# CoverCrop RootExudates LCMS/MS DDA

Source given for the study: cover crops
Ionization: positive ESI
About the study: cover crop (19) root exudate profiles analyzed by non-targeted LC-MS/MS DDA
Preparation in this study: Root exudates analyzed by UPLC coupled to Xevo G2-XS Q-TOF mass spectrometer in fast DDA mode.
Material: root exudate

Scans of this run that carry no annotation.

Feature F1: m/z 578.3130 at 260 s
mz,intensity
89.055,22
89.061,58
103.039,59
103.047,14
131.068,15
131.077,16
133.086,100
147.065,36
191.088,15
218.037,22
221.139,25
244.143,16
288.140,16
561.253,20

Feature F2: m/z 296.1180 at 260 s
mz,intensity
76.039,30
105.076,19
112.113,100
112.120,33
115.048,28
158.125,30
193.006,22
196.136,25
197.040,36
197.138,26
214.093,20
214.117,19
216.081,27
278.231,34

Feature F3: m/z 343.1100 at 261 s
mz,intensity
55.056,6
112.118,7
125.106,6
149.024,100
176.966,18
216.962,13
220.953,56
240.203,18
243.111,12
245.199,21
261.127,6
262.128,6
298.193,7
326.164,7

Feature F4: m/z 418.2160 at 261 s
mz,intensity
84.081,100
85.088,10
112.110,16
144.101,60
144.112,23
225.096,10
227.136,10
228.164,19
270.138,37
288.149,67
301.175,11
400.211,17
400.229,17
418.214,11

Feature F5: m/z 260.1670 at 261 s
mz,intensity
91.055,8
97.042,17
147.106,12
149.107,10
160.111,9
160.118,11
164.067,8
175.074,12
178.122,17
179.078,19
179.119,100
195.091,8
225.866,11
228.174,20

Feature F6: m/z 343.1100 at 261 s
mz,intensity
142.136,7
149.025,53
150.030,11
176.964,20
193.051,8
220.954,100
226.102,8
243.112,7
244.121,10
245.084,7
245.199,14
261.121,9
261.962,9
283.074,9

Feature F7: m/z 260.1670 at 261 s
mz,intensity
97.040,24
100.080,11
100.120,14
121.025,14
146.107,11
159.107,14
173.065,12
178.127,21
179.118,100
179.127,37
191.151,11
202.054,12
215.173,12
230.071,11

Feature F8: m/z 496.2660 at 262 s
mz,intensity
84.080,19
84.086,10
133.104,30
135.083,11
137.097,30
144.102,39
149.026,12
191.140,22
191.152,9
207.061,8
288.135,11
288.152,29
306.157,100
307.160,11

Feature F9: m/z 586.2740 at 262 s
mz,intensity
107.055,50
127.043,58
141.075,74
154.041,48
256.122,47
261.021,64
299.104,47
305.023,46
342.254,49
383.982,100
405.665,56
448.211,48
510.966,42
541.244,48

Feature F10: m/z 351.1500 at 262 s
mz,intensity
107.049,71
108.051,45
108.058,27
123.048,28
149.024,33
204.987,52
205.986,50
213.094,62
214.093,100
214.106,51
287.227,29
291.167,30
311.179,42
333.213,29

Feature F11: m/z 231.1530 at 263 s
mz,intensity
112.113,18
121.089,2
149.107,100
149.128,2
150.111,12
157.076,3
167.057,2
185.072,3

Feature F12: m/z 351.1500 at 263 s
mz,intensity
107.053,77
205.988,50
213.097,44
214.093,100
235.190,29
245.127,35
247.187,29
287.213,25
287.223,43
293.138,33
311.187,47
316.194,26
333.172,27
334.136,31

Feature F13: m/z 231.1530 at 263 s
mz,intensity
55.053,4
74.065,4
95.059,6
107.050,12
107.058,4
112.113,27
121.026,4
128.065,5
129.078,8
131.063,4
132.085,5
149.108,100
150.108,6
188.137,6

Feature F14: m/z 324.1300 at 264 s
mz,intensity
107.050,4
121.045,2
155.990,5
198.087,4
199.100,8
200.107,5
225.022,16
243.030,3
263.106,5
277.131,3
281.114,2
306.150,100
306.203,2
307.153,19

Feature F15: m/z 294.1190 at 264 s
mz,intensity
107.050,41
145.066,13
157.065,3
186.092,4
188.105,3
200.108,5
251.107,100
252.111,15

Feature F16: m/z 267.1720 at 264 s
mz,intensity
85.039,19
85.045,13
91.057,6
103.049,72
103.059,27
104.060,8
105.072,5
140.109,21
167.125,6
185.128,100
186.130,11
252.070,6
253.073,16
253.088,6

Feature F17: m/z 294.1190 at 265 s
mz,intensity
107.049,38
120.038,4
145.064,18
157.065,6
160.076,2
186.091,5
187.097,3
188.108,4
200.104,5
200.113,3
201.110,4
251.107,100
252.111,9

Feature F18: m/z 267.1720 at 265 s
mz,intensity
83.085,8
85.043,26
103.051,66
139.004,4
140.103,4
140.111,7
141.072,5
149.025,7
185.129,100
186.089,3
186.136,3
209.048,5
252.074,4
253.076,9

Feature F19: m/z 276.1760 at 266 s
mz,intensity
95.024,12
177.102,100
178.105,9
194.129,11

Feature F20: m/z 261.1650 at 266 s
mz,intensity
91.054,12
97.040,100
97.048,45
107.064,7
112.081,6
121.058,12
139.005,11
139.015,7
176.111,7
179.090,14
179.117,32
180.106,17
180.135,8
201.132,11

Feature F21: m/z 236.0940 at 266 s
mz,intensity
81.033,33
81.068,45
95.091,43
96.044,54
107.048,42
109.045,35
130.064,100
130.071,80
131.051,64
133.104,39
143.073,45
174.971,37
219.084,56
234.103,33

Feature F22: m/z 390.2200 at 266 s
mz,intensity
84.081,100
85.030,3
85.086,3
124.076,3
126.092,5
127.043,5
144.102,65
144.112,12
246.133,7
288.128,4
288.146,11
308.158,5
359.135,7
390.218,4

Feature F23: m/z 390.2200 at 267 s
mz,intensity
84.082,100
109.031,5
124.078,4
127.043,10
144.102,59
157.115,6
186.066,7
210.150,6
246.139,5
271.146,5
275.208,6
288.127,11
297.168,6
332.184,5

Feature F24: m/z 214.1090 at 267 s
mz,intensity
83.084,6
83.090,9
86.060,100
93.032,7
93.037,6
96.045,6
114.055,28
114.065,4
115.059,3
121.028,81
168.133,4
168.141,10
168.148,3
196.139,3

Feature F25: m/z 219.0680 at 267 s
mz,intensity
103.062,7
109.056,7
117.062,8
121.013,9
121.058,9
136.114,10
137.073,8
137.108,100
137.116,24
138.094,8
160.039,14
169.055,7
173.063,9
190.091,9

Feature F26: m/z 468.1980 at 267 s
mz,intensity
98.062,7
108.048,11
126.055,35
126.061,13
127.058,7
144.104,10
207.063,9
208.134,25
288.147,9
361.231,6
432.203,98
433.208,25
450.212,100
451.217,27

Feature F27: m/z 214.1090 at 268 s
mz,intensity
83.086,13
86.060,100
87.046,2
87.066,3
93.035,2
96.044,4
114.057,31
115.057,2
121.029,20
168.138,8

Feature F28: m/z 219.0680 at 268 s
mz,intensity
79.053,10
83.088,13
94.077,10
95.063,11
130.082,13
137.106,100
137.119,23
138.091,23
138.111,12
141.016,14
153.069,9
173.091,22
176.069,15
182.044,8

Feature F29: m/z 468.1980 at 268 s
mz,intensity
108.049,4
108.079,4
126.056,45
149.028,5
207.063,12
207.076,4
208.134,35
350.124,4
432.202,100
433.194,9
450.211,94
450.231,18
451.210,19
451.231,12

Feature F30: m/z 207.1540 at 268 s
mz,intensity
81.068,7
84.960,100
93.028,3
121.026,8
125.109,22
125.120,6
127.127,3
149.019,4
149.032,5
151.102,2
178.089,3

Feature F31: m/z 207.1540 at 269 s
mz,intensity
81.070,8
84.959,100
84.967,17
119.088,4
121.034,15
121.041,4
122.036,5
125.073,4
125.106,10
125.115,5
127.123,14
128.132,4
149.023,13
149.033,12

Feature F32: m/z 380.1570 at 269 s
mz,intensity
98.075,13
107.050,10
138.095,6
169.105,8
197.096,36
225.093,100
226.097,11
239.075,7
256.133,69
257.131,11
362.167,9
362.183,7
362.242,7
363.185,17

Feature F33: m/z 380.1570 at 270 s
mz,intensity
107.051,10
138.091,9
169.101,17
179.087,9
197.098,38
225.091,100
225.100,39
226.097,13
256.134,77
257.140,8
295.091,8
362.173,11
363.145,11
363.221,12

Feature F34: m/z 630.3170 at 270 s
mz,intensity
185.142,18
270.134,29
332.195,16
350.183,35
384.159,17
420.194,100
464.251,17
498.300,99
581.197,17
594.330,20

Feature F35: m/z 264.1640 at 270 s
mz,intensity
111.047,5
112.123,7
149.117,8
149.127,7
155.070,5
163.058,5
183.113,6
190.162,6
201.083,5
206.170,5
218.194,15
228.176,6
246.186,100
247.186,9

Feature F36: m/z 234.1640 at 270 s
mz,intensity
70.041,100
83.086,17
93.070,8
114.953,7
119.088,12
121.104,8
133.103,15
136.968,13
147.114,14
152.118,42
153.121,9
160.083,9
163.095,22
219.080,13

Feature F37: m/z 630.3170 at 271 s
mz,intensity
144.102,1
207.084,2
233.108,1
258.145,1
359.075,1
372.142,1
420.195,2
492.151,1
498.305,2
498.325,1
585.284,1
612.253,1
613.270,1
630.325,100

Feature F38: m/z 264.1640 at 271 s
mz,intensity
83.057,7
121.090,8
121.099,6
122.099,6
136.112,6
160.117,4
182.136,5
182.144,6
182.968,4
183.116,8
218.190,22
246.187,100
247.191,9
264.161,10

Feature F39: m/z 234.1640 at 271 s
mz,intensity
70.037,35
70.042,57
83.085,29
97.037,19
117.076,11
121.102,9
128.061,8
131.068,8
133.091,13
152.119,100
161.141,14
207.111,10
216.174,9
224.137,7

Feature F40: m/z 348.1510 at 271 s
mz,intensity
98.059,16
105.034,19
109.031,20
110.099,16
126.055,100
126.061,38
163.122,16
208.136,30
288.198,17
302.165,14
302.223,15
330.204,25
330.217,15
331.172,15

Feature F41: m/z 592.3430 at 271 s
mz,intensity
89.057,36
89.062,100
99.043,11
133.084,98
133.094,26
175.099,18
177.110,55
178.120,13
207.072,11
225.104,14
353.167,10
541.266,11
541.827,14
574.363,13

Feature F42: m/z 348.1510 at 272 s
mz,intensity
105.032,78
108.042,14
109.031,15
110.097,16
125.045,14
126.055,100
140.110,24
189.042,19
203.115,34
208.135,75
233.078,24
259.211,16
302.214,25
330.177,17

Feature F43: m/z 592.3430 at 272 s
mz,intensity
87.044,12
89.061,70
90.062,17
90.067,8
133.084,100
133.094,16
134.091,12
177.120,11
178.113,8
178.124,7
221.143,7
294.217,8
431.228,7
592.349,10

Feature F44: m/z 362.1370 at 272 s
mz,intensity
149.021,8
149.027,29
197.096,9
207.067,13
207.079,10
225.090,28
225.104,12
229.047,7
262.141,23
262.153,5
263.150,7
280.155,100
281.154,16
318.185,6

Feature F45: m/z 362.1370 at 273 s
mz,intensity
114.096,8
149.027,34
151.121,11
207.064,15
207.072,17
225.090,19
229.045,8
229.053,13
262.145,18
280.153,100
280.173,11
281.157,28
318.188,17
345.185,7

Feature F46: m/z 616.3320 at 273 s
mz,intensity
84.045,47
113.115,61
235.124,44
258.143,45
288.149,48
288.165,56
323.196,100
348.134,61
369.201,47
384.215,83
385.234,61
431.371,73
449.189,55
604.142,51

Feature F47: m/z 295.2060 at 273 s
mz,intensity
86.060,13
100.114,19
114.055,61
114.065,13
119.065,10
131.079,21
142.131,10
151.123,14
154.129,20
195.151,16
196.134,57
213.086,18
213.160,100
278.116,12

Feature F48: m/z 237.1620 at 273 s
mz,intensity
111.040,7
122.071,7
134.104,7
135.092,100
135.102,13
136.099,72
137.037,6
137.102,26
137.110,49
193.077,11
207.031,6
219.180,24
219.189,14
221.077,7

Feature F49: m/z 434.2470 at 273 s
mz,intensity
84.081,100
84.087,54
112.120,30
126.093,32
144.098,37
144.107,31
169.091,23
234.160,26
270.132,25
288.145,48
293.168,29
416.197,23
417.206,37
417.221,52

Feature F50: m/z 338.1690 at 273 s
mz,intensity
83.060,24
112.115,25
135.123,25
154.127,33
159.011,24
197.123,25
235.077,54
239.143,39
257.103,24
257.144,63
257.156,53
307.163,33
320.183,100
320.258,34

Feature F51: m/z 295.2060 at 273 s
mz,intensity
100.111,14
113.076,15
114.055,100
131.085,24
151.122,21
154.124,26
168.138,16
195.148,19
196.133,98
196.146,23
197.050,13
209.059,13
213.159,81
213.170,30

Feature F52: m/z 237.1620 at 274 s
mz,intensity
110.031,4
110.062,6
121.002,4
121.076,7
135.094,100
136.100,61
136.108,11
137.109,53
149.107,4
156.088,6
175.122,4
219.186,44
219.201,6
220.198,5

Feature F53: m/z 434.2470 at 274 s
mz,intensity
84.082,78
84.087,21
112.115,32
144.100,100
145.109,16
282.130,19
288.140,28
289.150,14
335.143,28
335.155,14
338.186,15
362.242,20
403.211,22
417.209,41

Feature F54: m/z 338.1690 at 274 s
mz,intensity
110.069,33
112.115,64
149.041,40
159.004,34
247.023,45
256.059,36
256.096,36
257.132,34
257.151,100
271.191,81
303.218,45
320.202,66
321.201,34
322.103,39

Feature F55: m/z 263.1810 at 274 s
mz,intensity
81.045,25
83.061,6
163.123,100
164.129,7
165.139,5
181.134,20
182.139,2

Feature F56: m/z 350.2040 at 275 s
mz,intensity
100.115,9
112.112,13
133.007,9
177.155,16
187.075,14
189.034,9
213.086,20
229.163,9
251.109,11
268.158,10
268.170,10
269.152,100
269.192,9
332.221,18

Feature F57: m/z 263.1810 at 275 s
mz,intensity
81.045,27
83.062,4
99.055,2
163.123,100
164.126,7
165.138,3
181.133,18

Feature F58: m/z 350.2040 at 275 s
mz,intensity
83.093,27
114.094,31
159.120,29
169.061,45
179.097,26
185.134,29
187.078,31
230.172,27
269.150,100
269.159,42
277.104,64
332.220,32
332.256,29
333.172,55

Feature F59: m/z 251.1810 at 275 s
mz,intensity
60.044,2
69.045,4
83.083,2
83.090,3
87.056,44
142.123,4
151.124,3
169.133,100
170.137,5

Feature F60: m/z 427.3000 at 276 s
mz,intensity
114.088,17
166.121,31
209.173,17
210.149,100
227.178,26
228.155,32
244.204,16
265.232,35
266.213,84
267.213,16
283.243,76
300.264,28
392.293,28
410.301,22
